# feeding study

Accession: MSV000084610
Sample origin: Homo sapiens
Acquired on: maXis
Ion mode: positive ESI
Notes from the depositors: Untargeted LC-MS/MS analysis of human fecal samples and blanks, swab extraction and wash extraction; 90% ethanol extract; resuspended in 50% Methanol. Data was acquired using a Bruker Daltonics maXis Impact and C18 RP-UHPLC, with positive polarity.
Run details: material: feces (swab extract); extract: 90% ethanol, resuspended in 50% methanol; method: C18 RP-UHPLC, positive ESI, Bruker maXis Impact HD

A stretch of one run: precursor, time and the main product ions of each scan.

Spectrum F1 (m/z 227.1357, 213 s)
>70%: 121.1045
30-70%: 119.0889 / 145.1049 / 149.1021 / 163.1172
10-30%: 79.0575 / 93.0720 / 105.0725 / 107.0884 / 131.0898 / 135.1205 / 164.1198
<10%: 81.0728 / 91.0570 / 95.0889 / 109.0679 / 122.1085 / 123.0850 / 133.1049 / 147.0851 / 167.1135 / 191.1128

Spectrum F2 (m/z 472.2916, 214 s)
>70%: 351.0985
30-70%: 133.0913 / 267.1293 / 281.0583 / 299.0689 / 323.1059
10-30%: 87.0457 / 89.0628 / 123.0578 / 155.0760 / 175.1006 / 221.0967 / 223.1102 / 225.1135 / 261.1335 / 263.0483 / 269.1479 / 313.1263 / 317.0801 / 325.1184 / 341.1152 / 455.2556

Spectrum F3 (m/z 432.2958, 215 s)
>70%: 89.0624 / 133.0903
10-30%: 177.1174 / 415.2658
<10%: 87.0461 / 90.0666 / 131.0738 / 134.0928 / 175.0998 / 178.1221 / 207.0729 / 221.1432 / 239.1560 / 283.1815 / 371.2415

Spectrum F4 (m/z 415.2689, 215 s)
>70%: 89.0623
30-70%: 133.0903
10-30%: 177.1182 / 202.1131
<10%: 86.0995 / 87.0469 / 90.0667 / 134.0957 / 137.0598 / 138.0953 / 145.0575 / 156.0810 / 159.0724 / 180.1091 / 216.1259 / 276.1297 / 282.1220 / 283.1260 / 301.1028 / 371.1619 / 413.1942 / 413.2228

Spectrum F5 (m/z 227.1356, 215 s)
>70%: 121.1051
30-70%: 105.0731 / 119.0893 / 131.0894 / 135.1219 / 163.1166
10-30%: 79.0560 / 81.0727 / 91.0568 / 93.0728 / 107.0893 / 109.0677 / 123.0837 / 133.1052 / 145.1063 / 149.1020 / 161.0691 / 163.0344 / 164.1133 / 181.0451 / 189.0478 / 207.0606

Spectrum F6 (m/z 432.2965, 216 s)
>70%: 89.0628 / 133.0903
30-70%: 177.1179
10-30%: 103.0416 / 134.0938 / 415.2659
<10%: 84.0820 / 95.0873 / 126.0945 / 128.0768 / 130.0893 / 131.0740 / 164.0747 / 207.0721 / 221.1431 / 224.0999 / 265.1143 / 288.1321 / 295.1182 / 300.1479 / 430.2014 / 430.2578

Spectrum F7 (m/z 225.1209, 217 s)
>70%: 119.0893
30-70%: 91.0572 / 133.1048 / 137.1008
10-30%: 105.0735 / 121.1046 / 123.0847 / 161.1016 / 164.1127
<10%: 79.0573 / 93.0735 / 95.0526 / 107.0910 / 117.0738 / 120.0871 / 125.0632 / 136.1172 / 147.0858 / 149.1011 / 163.1165 / 182.1230 / 190.0935

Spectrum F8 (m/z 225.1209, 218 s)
>70%: 119.0897
30-70%: 91.0572 / 137.1008
10-30%: 105.0735 / 107.0898 / 117.0732 / 121.1047 / 123.0849 / 133.1057 / 161.0993 / 164.1136
<10%: 79.0572 / 81.0732 / 93.0730 / 95.0520 / 95.0889 / 109.0703 / 109.1050 / 120.0871 / 125.0639 / 145.1051 / 179.1126

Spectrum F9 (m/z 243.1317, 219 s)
>70%: 119.0900
30-70%: 137.1009
10-30%: 91.0561 / 105.0732 / 133.1073 / 147.0862 / 161.1014 / 179.1123
<10%: 81.0726 / 109.0690 / 109.1047 / 117.0752 / 118.0757 / 123.0834 / 125.0639 / 131.0901 / 133.0665 / 143.0919 / 149.1004 / 163.1170 / 165.0985 / 181.0860

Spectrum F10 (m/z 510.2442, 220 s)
>70%: 138.0963
30-70%: 313.1313 / 327.1465 / 373.1541
10-30%: 139.0992 / 253.1081 / 267.1300 / 267.1668 / 314.1351 / 328.1508 / 387.1675
<10%: 123.0715 / 209.0857 / 240.1476 / 251.1353 / 265.1135 / 265.1542 / 268.1304 / 281.1484 / 283.1243 / 374.1601 / 510.2485

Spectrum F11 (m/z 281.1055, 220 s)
>70%: 281.1031
30-70%: 222.0871 / 235.0958 / 263.0915
10-30%: 107.0518 / 120.0849 / 123.0862 / 223.0943 / 237.1103
<10%: 81.0731 / 109.0688 / 123.0504 / 133.0696 / 134.1020 / 137.1001 / 148.0814 / 148.1163 / 150.0652 / 163.0432 / 192.1148 / 207.1184 / 279.1266

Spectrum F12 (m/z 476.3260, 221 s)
>70%: 89.0631 / 133.0911
30-70%: 177.1188
10-30%: 459.2976
<10%: 87.0480 / 90.0653 / 131.0749 / 134.0936 / 175.1027 / 178.1213 / 221.0909 / 221.1466 / 239.1566 / 265.1752 / 460.2980

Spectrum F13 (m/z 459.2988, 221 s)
>70%: 89.0628 / 133.0909
10-30%: 177.1186
<10%: 87.0477 / 90.0649 / 107.0537 / 131.0747 / 134.0943 / 138.0610 / 151.0761 / 175.1005 / 180.1095

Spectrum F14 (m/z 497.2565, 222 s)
>70%: 495.2610
30-70%: 497.2576
10-30%: 437.2527
<10%: 180.1097 / 267.1324 / 364.2487 / 382.2614 / 427.2849 / 438.2537 / 453.3317

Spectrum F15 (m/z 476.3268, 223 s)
>70%: 133.0909
30-70%: 89.0627 / 177.1184
10-30%: 103.0429 / 459.2989
<10%: 87.0470 / 90.0667 / 110.0747 / 130.0912 / 131.0756 / 134.0935 / 156.0838 / 178.1211 / 216.1307 / 221.0878 / 221.1470 / 260.1224 / 265.1761 / 285.1364 / 345.1638 / 462.3404 / 473.2593

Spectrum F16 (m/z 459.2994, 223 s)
>70%: 89.0628 / 133.0912
10-30%: 87.0478 / 141.0732 / 177.1173 / 285.1302 / 327.1364
<10%: 86.0986 / 123.0470 / 123.0845 / 134.0961 / 138.0614 / 150.0611 / 151.0685 / 164.0770 / 180.1090 / 195.1033 / 229.1622 / 332.1710 / 398.2141 / 415.2415 / 457.2690

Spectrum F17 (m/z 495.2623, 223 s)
>70%: 495.2617
10-30%: 437.2549
<10%: 84.0852 / 89.0638 / 149.0650 / 175.0466 / 180.1056 / 265.1493 / 267.1273 / 295.1280 / 309.0862 / 325.1219 / 351.1024 / 364.2493 / 383.3011 / 408.1617 / 409.1661 / 427.2860 / 438.2593 / 439.2603 / 452.2996 / 493.3189

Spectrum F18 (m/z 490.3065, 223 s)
>70%: 103.0428 / 437.2550
30-70%: 89.0624 / 133.0910 / 177.1177 / 182.0957 / 210.1382
10-30%: 87.0485 / 113.0651 / 136.0819 / 180.1123 / 237.1153 / 249.1256 / 251.1321 / 253.1560 / 261.1183 / 277.1166 / 287.1477 / 333.1662 / 386.1886 / 473.2733 / 488.2628

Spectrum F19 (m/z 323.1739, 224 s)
>70%: 164.0773
30-70%: 136.0812
10-30%: 124.0806 / 182.0888
<10%: 96.0845 / 137.0837 / 138.0965 / 165.0804

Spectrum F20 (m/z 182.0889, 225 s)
>70%: 136.0813
10-30%: 91.0569 / 123.0844 / 137.0846
<10%: 77.0423 / 93.0729 / 97.9747 / 105.0501 / 106.0669 / 107.0883 / 108.0461 / 108.0622 / 108.0862 / 113.9658 / 117.0614 / 124.0885 / 125.0640 / 126.9723 / 164.0762

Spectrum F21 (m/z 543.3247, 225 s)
>70%: 541.2873
30-70%: 89.0629 / 111.0470 / 133.0914 / 257.1030
10-30%: 87.0474 / 99.0479 / 125.0649 / 130.0926 / 136.0798 / 137.0643 / 155.0771 / 164.0778 / 173.0888 / 177.1204 / 182.0878 / 287.1631 / 311.1591 / 345.1573 / 523.2963 / 543.3169
<10%: 195.1303

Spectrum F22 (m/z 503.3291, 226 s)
>70%: 89.0633 / 133.0914
10-30%: 177.1193
<10%: 87.0472 / 90.0671 / 131.0749 / 134.0939 / 135.1033 / 175.1034 / 178.1249 / 208.1064 / 221.1468 / 257.1012 / 345.1238

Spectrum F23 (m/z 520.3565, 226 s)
>70%: 133.0915
30-70%: 89.0633 / 177.1195
10-30%: 503.3270
<10%: 87.0476 / 90.0667 / 131.0751 / 134.0952 / 175.1027 / 178.1233 / 221.1484 / 265.1759 / 459.3009 / 504.3337

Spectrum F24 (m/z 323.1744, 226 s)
>70%: 164.0777
30-70%: 136.0813
10-30%: 124.0807 / 182.0892
<10%: 96.0846 / 137.0844 / 165.0814

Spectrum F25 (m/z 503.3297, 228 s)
>70%: 89.0633 / 133.0912
10-30%: 177.1201 / 208.1067
<10%: 87.0477 / 90.0684 / 131.0759 / 134.0945 / 137.0642 / 175.1018 / 179.1172 / 180.1121 / 197.1246 / 206.0884 / 206.1227 / 221.1429 / 262.1223 / 263.1416 / 345.1301 / 362.1522 / 484.2393 / 501.2579

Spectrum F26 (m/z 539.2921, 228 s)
>70%: 539.2923
10-30%: 481.2850
<10%: 89.0640 / 137.0657 / 166.0938 / 180.1089 / 208.1075 / 237.1200 / 258.1261 / 267.1318 / 274.1235 / 275.1238 / 276.1338 / 280.1656 / 295.1301 / 295.1671 / 323.1625 / 413.1591 / 482.2868 / 483.2932 / 537.2637 / 537.3158

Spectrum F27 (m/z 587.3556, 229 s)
>70%: 133.0917
30-70%: 89.0633 / 99.0482 / 111.0482 / 155.0771 / 585.3250
10-30%: 87.0481 / 125.0664 / 129.0620 / 131.0755 / 137.0655 / 173.0886 / 177.1203 / 199.1048 / 283.1276 / 287.1618 / 587.3475
<10%: 95.0527 / 175.1010 / 209.0894 / 239.1610 / 331.1964

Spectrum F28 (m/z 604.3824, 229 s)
>70%: 203.1523
30-70%: 89.0633 / 133.0917 / 221.1636
10-30%: 87.0477 / 99.0479 / 111.0484 / 115.0802 / 155.0770 / 159.1246 / 177.1206 / 204.1550 / 249.1600 / 587.3555
<10%: 119.0913 / 125.0651 / 131.0750 / 239.1761 / 267.1714 / 285.1836 / 305.1737 / 588.3607

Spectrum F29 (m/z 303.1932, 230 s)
>70%: 159.1240
30-70%: 119.0908 / 203.1523
10-30%: 115.0801 / 121.1065 / 160.1275 / 161.1391 / 163.1192
<10%: 73.0676 / 93.0740 / 97.0690 / 105.0740 / 107.0899 / 120.0936 / 133.1071 / 175.1565 / 179.1147 / 185.1411 / 189.1362 / 204.1554 / 221.1635 / 231.1488

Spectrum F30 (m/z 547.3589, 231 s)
>70%: 89.0636 / 133.0919
30-70%: 177.1201
<10%: 87.0477 / 90.0671 / 131.0753 / 134.0956 / 175.1037 / 178.1248 / 221.1483 / 547.3568

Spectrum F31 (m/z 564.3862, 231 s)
>70%: 133.0919
30-70%: 89.0636 / 177.1202
10-30%: 547.3583
<10%: 87.0479 / 90.0670 / 131.0761 / 134.0953 / 175.1045 / 178.1242 / 180.1087 / 221.1484 / 265.1772 / 548.3629 / 564.3868

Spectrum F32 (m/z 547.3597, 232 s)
>70%: 89.0636 / 133.0916
30-70%: 177.1209
10-30%: 333.1753
<10%: 87.0466 / 131.0765 / 134.0957 / 166.0939 / 175.1047 / 180.1089 / 206.1276 / 221.1471 / 273.1759 / 287.1195 / 307.1679 / 309.2039 / 329.1627 / 345.1645 / 424.2275 / 425.2638 / 545.2310 / 545.2962

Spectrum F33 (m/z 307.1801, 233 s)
>70%: 164.0785
30-70%: 136.0820 / 138.0976
10-30%: 152.0775
<10%: 122.0666 / 123.0740 / 124.0815 / 126.0981 / 137.0844 / 139.1010 / 165.0823 / 180.1103 / 182.0904

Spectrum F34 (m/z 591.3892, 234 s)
>70%: 89.0638 / 133.0923
30-70%: 177.1209
<10%: 87.0482 / 90.0669 / 131.0761 / 134.0960 / 175.1052 / 178.1254 / 221.1488 / 591.3873

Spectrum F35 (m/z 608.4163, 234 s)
>70%: 133.0922
30-70%: 89.0637 / 177.1208
10-30%: 591.3884
<10%: 87.0479 / 90.0672 / 131.0763 / 134.0961 / 175.1053 / 178.1239 / 221.1493 / 265.1772 / 309.2044 / 592.3941 / 608.4157

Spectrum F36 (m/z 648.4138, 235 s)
>70%: 133.0914
30-70%: 89.0639 / 177.1207 / 631.3848
10-30%: 87.0482 / 99.0475 / 125.0644 / 131.0764 / 137.0656 / 155.0778 / 175.1049 / 180.1105 / 192.1132 / 199.1046 / 287.1602 / 305.1751 / 323.1643 / 330.1454 / 331.1924 / 339.1592 / 343.1811 / 645.3178

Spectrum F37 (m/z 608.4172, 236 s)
>70%: 133.0924
30-70%: 89.0641 / 177.1210
10-30%: 221.1501 / 591.3905
<10%: 87.0484 / 103.0440 / 117.0980 / 131.0766 / 134.0959 / 175.1048 / 178.1240 / 265.1782 / 307.1710 / 309.2040 / 547.3613 / 592.3918 / 608.4193

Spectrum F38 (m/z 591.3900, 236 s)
>70%: 89.0639 / 133.0924
30-70%: 177.1208
<10%: 87.0486 / 90.0691 / 131.0767 / 134.0957 / 137.0664 / 164.0782 / 175.1051 / 178.1251 / 180.1104 / 221.1503 / 267.1700 / 268.1718 / 287.1511 / 301.1735 / 308.1817 / 329.1681 / 330.1484 / 345.1634 / 589.3026

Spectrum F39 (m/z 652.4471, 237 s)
>70%: 133.0926
30-70%: 89.0641 / 177.1214
10-30%: 221.1501 / 635.4182 / 652.4454
<10%: 87.0483 / 90.0675 / 131.0771 / 134.0959 / 164.0791 / 175.1057 / 178.1252 / 182.0901 / 219.1330 / 265.1782 / 309.2079 / 329.1649 / 353.2357 / 397.2627 / 591.3909 / 636.4222

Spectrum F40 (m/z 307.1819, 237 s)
>70%: 164.0790
30-70%: 136.0825 / 138.0983
<10%: 83.0891 / 122.0664 / 123.0497 / 124.0819 / 126.0975 / 137.0860 / 139.1015 / 152.0786 / 165.0826 / 166.0939 / 182.0909 / 189.0648

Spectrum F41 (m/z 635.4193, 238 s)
>70%: 89.0640 / 133.0924
30-70%: 177.1212
<10%: 87.0484 / 90.0695 / 117.0978 / 131.0771 / 134.0966 / 164.0800 / 166.0949 / 175.1058 / 178.1253 / 180.1112 / 182.0909 / 221.1486 / 265.1790 / 311.1564 / 319.1812 / 329.1650 / 452.2404

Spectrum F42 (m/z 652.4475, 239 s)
>70%: 133.0929
30-70%: 89.0641 / 177.1215
10-30%: 635.4197
<10%: 87.0486 / 90.0678 / 103.0448 / 131.0772 / 134.0964 / 164.0785 / 175.1063 / 178.1242 / 182.0905 / 221.1497 / 265.1784 / 309.2063 / 329.1669 / 636.4240 / 652.4471

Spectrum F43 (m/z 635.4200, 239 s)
>70%: 133.0926
30-70%: 89.0642 / 177.1207
<10%: 87.0484 / 90.0677 / 131.0770 / 134.0971 / 164.0786 / 175.1056 / 178.1252 / 180.1122 / 182.0879 / 221.1509 / 311.1578 / 319.1833 / 329.1674 / 452.2421 / 479.2321 / 619.3125 / 633.3295

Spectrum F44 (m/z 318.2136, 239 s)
>70%: 246.1498 / 257.1786
30-70%: 231.1264 / 247.1561 / 301.1712
10-30%: 89.0636 / 150.0997 / 164.0795 / 196.1073 / 227.1308 / 228.1390 / 241.1466 / 242.1523 / 256.1486 / 258.1831 / 283.1604 / 302.1766
<10%: 136.0828 / 202.1349 / 203.1291 / 213.1154 / 273.1745

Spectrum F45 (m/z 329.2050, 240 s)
>70%: 247.0896
30-70%: 89.0645 / 123.0874 / 133.0964 / 221.1106 / 237.1041 / 265.1017
10-30%: 105.0402 / 107.0549 / 109.0725 / 123.0495 / 124.0821 / 139.0831 / 145.0706 / 147.0857 / 147.1244 / 163.0887 / 166.0951 / 175.1191 / 180.1105 / 219.0961 / 255.1383

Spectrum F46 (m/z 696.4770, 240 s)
>70%: 133.0931
30-70%: 89.0644 / 177.1214
10-30%: 679.4496 / 680.4514 / 696.4770
<10%: 87.0483 / 90.0681 / 117.0966 / 131.0776 / 134.0965 / 175.1053 / 178.1254 / 219.1352 / 221.1501 / 265.1788 / 309.2065 / 353.2366 / 397.2652 / 681.4563

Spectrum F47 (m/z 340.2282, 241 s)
>70%: 89.0645
30-70%: 73.0320 / 133.0932
10-30%: 80.0586 / 87.0485 / 102.0728 / 124.0860 / 147.1240 / 164.0789 / 177.1229
<10%: 58.0459 / 90.0683 / 105.0755 / 121.1067 / 131.0777 / 136.0831 / 137.0827 / 165.0838 / 166.0923 / 175.1215 / 193.1318 / 209.0907

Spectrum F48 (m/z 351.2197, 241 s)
>70%: 89.0642
30-70%: 133.0932 / 177.1226
10-30%: 123.0505 / 207.1233
<10%: 73.0318 / 84.0852 / 87.0483 / 90.0667 / 102.0734 / 121.0717 / 134.1015 / 138.0981 / 144.0855 / 165.1107 / 179.1286 / 180.1127 / 191.1300 / 192.1138 / 193.0773 / 208.1302 / 221.1519

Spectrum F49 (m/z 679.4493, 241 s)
>70%: 133.0931
30-70%: 89.0644 / 177.1217
<10%: 87.0483 / 90.0682 / 131.0775 / 134.0974 / 175.1068 / 178.1257 / 180.1111 / 221.1494 / 679.4447

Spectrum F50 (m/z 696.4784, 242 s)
>70%: 133.0932
30-70%: 89.0644 / 177.1221
10-30%: 679.4512 / 696.4791
<10%: 87.0484 / 90.0670 / 103.0446 / 131.0784 / 134.0963 / 175.1051 / 178.1256 / 221.1509 / 265.1813 / 309.2075 / 353.2375 / 635.4207 / 680.4554

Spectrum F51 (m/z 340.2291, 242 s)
>70%: 89.0645
30-70%: 73.0324 / 133.0932 / 147.1242
10-30%: 80.0589 / 102.0729 / 109.0709 / 109.1057 / 121.0713 / 123.0850 / 124.0859 / 126.1352 / 136.0845 / 149.0316 / 164.0797 / 166.0949 / 177.1206 / 180.1110 / 183.0729 / 320.2024 / 338.2138
<10%: 209.0891

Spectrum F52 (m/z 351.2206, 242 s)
>70%: 89.0645
30-70%: 133.0926 / 207.1277
10-30%: 84.0859 / 102.0723 / 123.0504 / 134.1035 / 136.0835 / 138.0977 / 149.1037 / 151.0475 / 164.0814 / 164.1090 / 165.1151 / 177.1227 / 179.1228 / 180.1111 / 192.1125 / 193.0618 / 194.1296 / 208.1329 / 335.1740

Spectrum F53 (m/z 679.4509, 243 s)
>70%: 89.0647 / 133.0934
30-70%: 177.1217
10-30%: 87.0482 / 134.0972 / 180.1106
<10%: 90.0668 / 131.0782 / 175.1081 / 178.1257 / 221.1510 / 283.1367 / 293.1972 / 303.1504 / 303.1900 / 329.1733 / 345.1688 / 357.1642 / 367.1935 / 676.3816 / 677.3221 / 677.3640

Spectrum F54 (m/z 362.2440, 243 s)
>70%: 89.0646
30-70%: 73.0328 / 133.0932
10-30%: 80.0589 / 87.0487 / 102.0731 / 177.1227
<10%: 81.0741 / 90.0688 / 115.0817 / 120.0869 / 124.0867 / 131.0788 / 134.0988 / 162.0980 / 166.0938 / 180.1124 / 206.1292 / 257.1408 / 275.1558 / 317.1721 / 318.1804

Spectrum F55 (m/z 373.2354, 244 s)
>70%: 89.0644
30-70%: 133.0931 / 177.1226
<10%: 73.0322 / 80.0594 / 87.0488 / 90.0680 / 102.0737 / 124.0832 / 131.0765 / 134.0991 / 144.0859 / 170.0696 / 171.1114 / 178.1247 / 217.1171 / 221.1491 / 243.1384 / 261.1466 / 287.1662 / 331.1948 / 347.1868

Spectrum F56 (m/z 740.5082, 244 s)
>70%: 133.0933
30-70%: 89.0646 / 177.1224
10-30%: 221.1522 / 723.4804 / 740.5093
<10%: 87.0488 / 90.0682 / 117.0972 / 131.0778 / 134.0968 / 175.1062 / 178.1252 / 219.1348 / 265.1798 / 309.2072 / 353.2390 / 397.2709 / 724.4849

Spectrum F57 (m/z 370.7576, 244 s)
>70%: 89.0644 / 133.0929
10-30%: 73.0319 / 87.0480 / 102.0733 / 177.1225 / 180.1114
<10%: 80.0584 / 84.0859 / 124.0872 / 131.0780 / 136.0828 / 144.0846 / 164.0790 / 166.0629 / 166.0963 / 175.1037 / 181.0941 / 209.0914 / 217.1128 / 221.1519 / 237.1237

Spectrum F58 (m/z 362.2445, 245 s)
>70%: 89.0646
30-70%: 73.0324 / 133.0934
10-30%: 80.0588 / 102.0736 / 206.1306
<10%: 73.0689 / 87.0490 / 124.0880 / 131.0813 / 145.1101 / 166.0973 / 170.0678 / 177.1225 / 180.1135 / 184.0523 / 191.1178 / 197.1445 / 235.1574 / 275.1512 / 300.1797 / 318.1784

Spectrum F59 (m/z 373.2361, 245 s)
>70%: 89.0650 / 133.0939
30-70%: 170.0695 / 177.1225
10-30%: 73.0313 / 87.0492 / 124.0848 / 144.0846 / 171.0760 / 180.1136
<10%: 80.0589 / 84.0875 / 131.0769 / 149.0487 / 151.1038 / 163.1216 / 165.0620 / 167.0778 / 171.1236 / 188.1062 / 221.1492 / 331.1901

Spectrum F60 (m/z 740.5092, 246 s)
>70%: 133.0936
30-70%: 89.0651 / 177.1231
10-30%: 134.0967 / 723.4775 / 740.5073
<10%: 87.0484 / 90.0688 / 103.0462 / 131.0773 / 135.1074 / 175.1064 / 178.1245 / 180.1127 / 219.1376 / 221.1507 / 265.1815 / 309.2090 / 353.2405 / 724.4784 / 725.4850 / 737.3898
